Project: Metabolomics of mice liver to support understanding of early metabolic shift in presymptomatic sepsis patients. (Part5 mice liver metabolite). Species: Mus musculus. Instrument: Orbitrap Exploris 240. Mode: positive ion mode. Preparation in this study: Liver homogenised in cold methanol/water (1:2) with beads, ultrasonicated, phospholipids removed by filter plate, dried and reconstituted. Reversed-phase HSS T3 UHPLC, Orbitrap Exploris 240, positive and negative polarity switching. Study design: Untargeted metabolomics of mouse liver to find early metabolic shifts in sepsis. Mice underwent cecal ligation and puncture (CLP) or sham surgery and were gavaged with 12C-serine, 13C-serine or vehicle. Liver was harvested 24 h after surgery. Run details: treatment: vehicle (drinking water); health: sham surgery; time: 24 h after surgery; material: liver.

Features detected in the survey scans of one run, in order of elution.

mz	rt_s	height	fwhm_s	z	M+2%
451.030	74	4.6e5	3	-	-
69.034	74	3.8e5	5	-	-
217.082	74	3.6e5	3	-	-
216.098	74	3.0e5	3	-	-
405.051	74	2.9e5	4	-	-
244.093	74	2.2e5	3	-	-
250.122	74	1.7e5	5	-	-
417.054	74	1.5e5	3	-	-
205.068	75	8.9e5	3	-	-
146.165	75	2.3e5	5	-	-
453.027	75	1.6e5	3	-	-
285.119	75	1.4e5	4	-	-
153.076	75	1.9e5	3	-	-
117.055	75	1.5e5	5	-	-
105.104	76	7.7e5	3	-	-
156.042	76	5.5e5	4	-	-
249.037	76	3.8e5	5	-	-
116.962	76	9.9e4	4	-	-
132.102	77	2.1e5	4	-	-
157.050	77	1.3e5	5	-	-
89.964	77	5.7e5	9	-	-
219.170	77	1.4e5	4	-	-
121.954	77	8.7e4	10	-	-
146.938	77	7.9e4	8	-	-
360.150	78	7.7e5	3	1	-
365.105	78	3.5e5	3	-	-
381.079	78	2.5e5	2	-	-
159.076	78	2.4e5	3	-	-
74.024	78	8.5e4	3	-	-
166.053	79	7.6e5	3	-	-
210.097	79	4.5e5	5	-	-
228.108	79	2.7e5	3	-	-
262.103	79	1.3e5	5	-	-
168.087	79	1.0e6	3	-	-
132.066	79	1.5e5	3	-	-
250.985	79	1.2e5	3	-	-
353.105	79	9.1e4	3	-	-
260.053	80	9.6e5	3	-	-
218.114	80	9.3e5	3	-	-
186.076	80	7.7e5	3	-	-
